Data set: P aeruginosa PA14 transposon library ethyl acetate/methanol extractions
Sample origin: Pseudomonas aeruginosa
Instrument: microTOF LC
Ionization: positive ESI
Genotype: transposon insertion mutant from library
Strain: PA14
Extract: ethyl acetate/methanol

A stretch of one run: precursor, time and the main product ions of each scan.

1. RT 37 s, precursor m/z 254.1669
70.0676, 2 | 87.0545, 3 | 98.0618, 9 | 110.0765, 3 | 122.0976, 12 | 125.0720, 20 | 126.0751, 4 | 134.0936, 2 | 140.0188, 2 | 149.1078, 2 | 152.0883, 2 | 154.0759, 8 | 166.1310, 6 | 167.1199, 22 | 168.1219, 3 | 169.1368, 3 | 194.1296, 9 | 195.1134, 100 | 196.1170, 30 | 197.1210, 3 | 212.1389, 2

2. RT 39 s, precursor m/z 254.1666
74.0663, 7 | 83.0631, 6 | 84.0829, 11 | 98.0578, 6 | 99.0577, 6 | 109.0757, 11 | 125.0769, 20 | 129.1067, 10 | 155.0668, 6 | 167.1188, 25 | 168.1188, 10 | 169.1536, 7 | 190.0586, 8 | 194.1227, 14 | 195.1143, 100 | 196.1211, 32 | 198.0056, 7 | 209.0820, 8 | 225.1031, 6

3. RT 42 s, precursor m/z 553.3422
101.0662, 7 | 141.1148, 8 | 147.0755, 17 | 167.0837, 7 | 176.0542, 6 | 180.0778, 25 | 183.1554, 14 | 184.1439, 8 | 208.0968, 7 | 211.1432, 34 | 212.1070, 14 | 227.1046, 39 | 229.1515, 14 | 244.1278, 100 | 245.1344, 16 | 259.1246, 8 | 272.1000, 11 | 288.1560, 7 | 292.1932, 7 | 341.1427, 7 | 478.1039, 7 | 498.0023, 7

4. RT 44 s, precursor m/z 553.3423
86.0937, 9 | 98.0577, 8 | 147.0781, 15 | 169.1368, 13 | 174.1476, 8 | 183.1471, 23 | 184.1120, 11 | 204.0518, 12 | 211.1469, 16 | 212.1084, 13 | 216.1084, 9 | 229.1567, 29 | 244.1290, 100 | 310.2199, 9 | 325.1908, 17 | 327.1680, 12 | 338.1231, 10 | 343.1992, 10 | 344.1794, 9 | 425.8921, 12 | 440.2491, 16 | 537.7582, 11

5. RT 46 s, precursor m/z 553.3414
147.0790, 14 | 155.0587, 7 | 161.0936, 9 | 173.0559, 7 | 197.1273, 12 | 203.1141, 13 | 204.1066, 7 | 211.1448, 25 | 212.1165, 8 | 227.0976, 11 | 229.1510, 19 | 243.7913, 8 | 244.1314, 100 | 245.1313, 18 | 262.1090, 8 | 317.0916, 7 | 325.1910, 8 | 326.1779, 8 | 327.1765, 11 | 344.1872, 8 | 371.1642, 8 | 439.2174, 7

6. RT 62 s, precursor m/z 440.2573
86.0879, 9 | 147.0810, 18 | 148.0747, 10 | 169.1351, 16 | 183.1514, 13 | 184.1643, 7 | 195.1190, 8 | 201.1230, 9 | 209.0914, 11 | 212.0980, 8 | 215.1447, 8 | 221.0568, 7 | 222.0911, 9 | 226.1183, 7 | 227.1023, 8 | 229.1602, 17 | 230.1225, 8 | 244.1312, 100 | 245.1298, 16 | 341.1785, 8 | 343.1949, 12 | 412.1915, 7

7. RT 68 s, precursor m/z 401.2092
70.0678, 11 | 72.0830, 9 | 102.0557, 6 | 127.0867, 15 | 152.1044, 9 | 155.0828, 25 | 159.0936, 8 | 169.1316, 19 | 170.0482, 8 | 173.0897, 16 | 187.0738, 15 | 197.1277, 7 | 205.0845, 20 | 254.1605, 17 | 267.2118, 16 | 272.1635, 7 | 284.1271, 15 | 302.1369, 100 | 303.1344, 8 | 304.1628, 11 | 305.1624, 9 | 334.1501, 7

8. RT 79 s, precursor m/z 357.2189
86.0938, 10 | 113.1136, 7 | 115.0882, 14 | 118.0961, 8 | 130.0500, 15 | 147.0797, 24 | 148.0745, 5 | 177.0114, 6 | 185.1644, 16 | 196.0816, 8 | 201.1395, 6 | 227.0873, 7 | 235.1404, 10 | 240.1324, 5 | 244.0005, 7 | 244.1321, 100 | 245.1280, 6 | 279.0633, 6 | 285.0802, 5 | 296.0549, 8 | 305.1064, 5 | 353.1864, 7

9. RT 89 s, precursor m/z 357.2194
70.0625, 6 | 72.0830, 4 | 86.0965, 9 | 98.0958, 4 | 99.0641, 5 | 130.0523, 18 | 147.0778, 47 | 148.0709, 4 | 183.1492, 7 | 185.1642, 4 | 187.1086, 4 | 195.1190, 4 | 196.0551, 4 | 211.1494, 6 | 226.1238, 6 | 227.1056, 11 | 228.1165, 4 | 241.1116, 5 | 244.1312, 100 | 245.1339, 9 | 250.1632, 5 | 302.0965, 4

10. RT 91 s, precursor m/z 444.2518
129.0666, 9 | 139.0853, 10 | 140.0747, 15 | 155.0828, 9 | 157.1005, 14 | 159.0775, 10 | 184.1077, 22 | 185.0942, 20 | 185.1662, 9 | 194.1052, 7 | 202.1211, 10 | 212.0980, 8 | 213.0832, 17 | 215.1393, 100 | 216.1329, 8 | 230.1166, 21 | 233.0728, 10 | 256.0760, 8 | 265.1525, 8 | 331.2159, 8 | 341.2256, 8 | 372.1849, 7

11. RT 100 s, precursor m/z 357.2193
70.0657, 21 | 71.0692, 9 | 84.0480, 7 | 86.0999, 9 | 116.0671, 7 | 130.0484, 20 | 139.0856, 6 | 147.0785, 61 | 148.0774, 11 | 149.0928, 12 | 152.0654, 8 | 183.1492, 6 | 186.0814, 8 | 189.0849, 6 | 197.1190, 8 | 211.1061, 6 | 227.1034, 22 | 229.1580, 7 | 244.1319, 100 | 245.1376, 12 | 247.1079, 7 | 271.1342, 7

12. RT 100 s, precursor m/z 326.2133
70.0642, 14 | 86.1033, 6 | 87.0965, 6 | 98.0581, 8 | 102.0623, 5 | 102.9077, 5 | 110.0702, 8 | 116.0754, 11 | 117.0734, 9 | 129.0708, 6 | 159.9957, 5 | 172.0516, 6 | 178.0311, 4 | 180.0783, 5 | 183.1471, 6 | 190.0415, 9 | 195.1193, 5 | 213.1239, 100 | 214.1315, 12 | 243.0760, 6 | 271.0818, 5 | 305.8872, 10

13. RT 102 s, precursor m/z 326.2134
70.0687, 19 | 86.0988, 15 | 101.0282, 4 | 116.0720, 15 | 121.0521, 4 | 134.0721, 4 | 146.0307, 9 | 155.1547, 4 | 174.0392, 5 | 179.1131, 4 | 183.1457, 9 | 190.0298, 10 | 191.0361, 4 | 206.0337, 4 | 213.1268, 100 | 214.1296, 25 | 221.0574, 4 | 234.9165, 7 | 249.1264, 4 | 262.0895, 5 | 272.1642, 4 | 273.1642, 4

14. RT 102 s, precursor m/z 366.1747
70.0694, 26 | 72.0602, 9 | 91.0479, 11 | 110.0723, 13 | 117.0735, 11 | 119.0545, 31 | 136.0775, 34 | 137.0782, 9 | 147.0479, 13 | 156.0692, 10 | 157.0995, 9 | 158.0933, 9 | 179.0620, 9 | 197.1282, 7 | 203.1052, 100 | 204.1075, 23 | 249.0963, 12 | 251.1530, 9 | 253.1344, 9 | 254.1015, 9 | 280.1303, 9 | 320.1312, 9

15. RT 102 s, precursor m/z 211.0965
103.0501, 16 | 110.0703, 16 | 135.0260, 13 | 138.1251, 14 | 154.0846, 16 | 168.0676, 100 | 169.0725, 75 | 170.0758, 10 | 179.0620, 16 | 181.0807, 14 | 182.0858, 53 | 183.0933, 63 | 184.0956, 30 | 193.0768, 14 | 196.0639, 78 | 197.0707, 38

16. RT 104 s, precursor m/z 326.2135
70.0671, 15 | 86.1006, 7 | 98.0627, 6 | 111.0753, 6 | 116.0738, 15 | 117.0730, 5 | 120.0437, 6 | 131.0697, 4 | 141.0997, 4 | 166.0669, 6 | 168.1601, 5 | 172.0427, 5 | 183.1481, 19 | 184.9781, 4 | 185.1689, 6 | 190.0347, 9 | 191.0265, 8 | 194.1404, 4 | 213.1260, 100 | 214.1277, 19 | 221.9958, 6 | 241.1113, 4

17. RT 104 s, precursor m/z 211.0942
70.0730, 6 | 140.0491, 6 | 141.0618, 4 | 142.0554, 5 | 144.0377, 5 | 153.0648, 7 | 156.0765, 6 | 167.1283, 5 | 168.0693, 100 | 169.0742, 7 | 180.0777, 8 | 182.0851, 6 | 183.0914, 37 | 193.0728, 5 | 196.0650, 42 | 197.0700, 6 | 205.1553, 4

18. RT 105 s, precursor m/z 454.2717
116.0819, 16 | 130.1142, 15 | 134.0716, 23 | 156.0765, 12 | 180.0749, 26 | 187.0822, 14 | 197.1274, 25 | 199.0654, 18 | 211.1128, 12 | 215.1386, 100 | 216.1482, 23 | 223.1085, 14 | 224.1094, 14 | 227.0776, 17 | 240.1323, 23 | 244.1199, 15 | 254.1411, 32 | 263.1214, 15 | 268.0666, 12 | 281.0795, 12 | 338.1778, 21 | 424.6699, 16

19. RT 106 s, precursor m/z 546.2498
119.0815, 4 | 142.0904, 5 | 148.0644, 5 | 157.0954, 21 | 167.0802, 11 | 169.1286, 6 | 185.0922, 46 | 186.0990, 6 | 187.1092, 29 | 203.1045, 22 | 215.1308, 22 | 230.1094, 15 | 235.0951, 36 | 273.1625, 5 | 284.1223, 7 | 314.1345, 9 | 316.1803, 6 | 317.1818, 4 | 332.1443, 100 | 333.1507, 8 | 334.1569, 4 | 498.2430, 5

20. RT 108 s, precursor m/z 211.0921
78.0349, 2 | 143.0600, 2 | 167.0649, 2 | 168.0693, 81 | 169.0717, 14 | 170.0730, 2 | 181.0833, 4 | 182.0856, 5 | 183.0931, 31 | 184.0976, 7 | 192.0710, 3 | 193.0816, 2 | 196.0648, 39 | 197.0699, 10 | 211.0893, 100

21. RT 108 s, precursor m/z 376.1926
84.0828, 8 | 85.0089, 8 | 86.0976, 11 | 125.0723, 24 | 135.0935, 23 | 152.0648, 8 | 153.1037, 22 | 181.1012, 22 | 199.7855, 8 | 211.0684, 8 | 217.0926, 12 | 220.1118, 9 | 229.1552, 65 | 233.1298, 16 | 239.1383, 68 | 240.1628, 8 | 254.1613, 8 | 263.1096, 20 | 267.1602, 10 | 285.1609, 8 | 294.1844, 19 | 312.1941, 100

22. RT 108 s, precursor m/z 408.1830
91.0546, 12 | 98.0641, 7 | 115.0540, 5 | 119.0470, 8 | 120.0786, 5 | 126.0609, 5 | 130.0427, 11 | 136.0761, 23 | 148.0582, 13 | 149.0612, 6 | 165.1153, 6 | 167.0130, 5 | 184.0775, 6 | 188.1125, 7 | 197.0378, 6 | 213.1120, 8 | 234.1345, 7 | 235.0951, 5 | 245.1161, 100 | 246.1305, 6 | 252.0721, 8 | 315.1648, 6

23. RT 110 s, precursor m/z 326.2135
70.0624, 8 | 86.0987, 15 | 100.0180, 9 | 116.0696, 16 | 117.0760, 5 | 123.0516, 6 | 126.0610, 4 | 133.0991, 4 | 146.0287, 9 | 150.1295, 5 | 166.0653, 4 | 190.0343, 10 | 197.1038, 4 | 205.0458, 4 | 211.0963, 5 | 213.1268, 100 | 214.1321, 8 | 217.8270, 4 | 225.1611, 4 | 229.1570, 5 | 244.7279, 4 | 255.1316, 4

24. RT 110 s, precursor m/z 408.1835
70.0677, 17 | 91.0546, 8 | 110.0766, 10 | 114.0919, 10 | 130.0556, 10 | 136.0772, 33 | 138.0571, 8 | 142.1010, 8 | 148.0668, 16 | 165.1050, 9 | 210.1064, 8 | 211.1462, 9 | 213.1261, 13 | 217.0733, 8 | 227.1161, 14 | 233.1309, 12 | 234.1541, 10 | 245.1151, 100 | 246.1232, 19 | 247.1974, 8 | 260.1827, 8 | 293.1553, 8

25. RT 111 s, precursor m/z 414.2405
70.0646, 11 | 86.0960, 16 | 98.0641, 8 | 130.0487, 20 | 140.1397, 8 | 143.1186, 14 | 147.0771, 66 | 169.1038, 14 | 172.1347, 9 | 176.0796, 8 | 178.0731, 8 | 213.1253, 39 | 223.1371, 11 | 227.1039, 25 | 238.0034, 8 | 241.1114, 8 | 244.1337, 100 | 245.1369, 16 | 252.0823, 9 | 267.1177, 8 | 284.1123, 9 | 286.1144, 9

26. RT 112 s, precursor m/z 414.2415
70.0676, 8 | 84.0418, 3 | 86.0988, 3 | 130.0490, 10 | 143.1187, 9 | 144.1217, 5 | 147.0788, 37 | 148.0769, 3 | 165.1070, 3 | 171.1449, 6 | 199.1063, 3 | 205.1003, 3 | 213.1270, 19 | 214.1289, 4 | 226.1253, 3 | 227.1042, 13 | 231.1008, 3 | 244.1316, 100 | 245.1284, 10 | 254.1225, 3 | 265.1518, 4 | 297.1084, 3

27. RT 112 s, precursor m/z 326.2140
69.0681, 3 | 70.0663, 25 | 86.0996, 3 | 116.0746, 19 | 122.0776, 3 | 145.0568, 3 | 156.0763, 5 | 171.0906, 3 | 172.0781, 4 | 180.0519, 5 | 181.1055, 7 | 184.1488, 3 | 187.1169, 3 | 190.0285, 5 | 191.0351, 9 | 205.0364, 5 | 211.1447, 7 | 213.1262, 100 | 214.1263, 11 | 215.1383, 6 | 221.0942, 4 | 244.0898, 3

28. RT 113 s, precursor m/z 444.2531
116.0681, 6 | 125.0750, 7 | 130.0565, 7 | 143.1285, 7 | 147.0773, 25 | 169.1315, 21 | 173.1326, 11 | 181.0884, 7 | 183.1531, 12 | 185.1660, 13 | 197.1244, 7 | 198.1252, 7 | 201.1211, 7 | 214.1029, 11 | 227.1039, 38 | 230.1154, 33 | 231.1053, 19 | 244.1314, 100 | 245.1344, 23 | 282.1918, 7 | 304.1380, 7 | 326.1757, 8

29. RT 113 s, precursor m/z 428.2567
70.0676, 15 | 94.0656, 15 | 128.1089, 11 | 130.0537, 13 | 147.0792, 11 | 162.0659, 15 | 180.0775, 16 | 183.1473, 30 | 188.1123, 11 | 197.1305, 28 | 201.1211, 11 | 202.1168, 13 | 211.1514, 26 | 215.1394, 10 | 217.1162, 80 | 229.1667, 11 | 244.1326, 100 | 314.1728, 52 | 315.1803, 21 | 354.1930, 10 | 367.1343, 12 | 382.2247, 13

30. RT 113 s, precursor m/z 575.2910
98.0577, 11 | 120.0834, 26 | 165.8450, 9 | 187.1082, 10 | 198.1296, 12 | 211.1372, 9 | 215.1362, 9 | 216.1041, 22 | 217.1324, 100 | 218.1291, 10 | 226.1185, 38 | 227.1165, 9 | 234.1134, 16 | 244.1366, 16 | 245.1293, 47 | 258.1094, 10 | 314.1373, 15 | 331.1613, 65 | 332.1663, 8 | 342.1910, 9 | 428.2162, 85 | 429.2273, 18
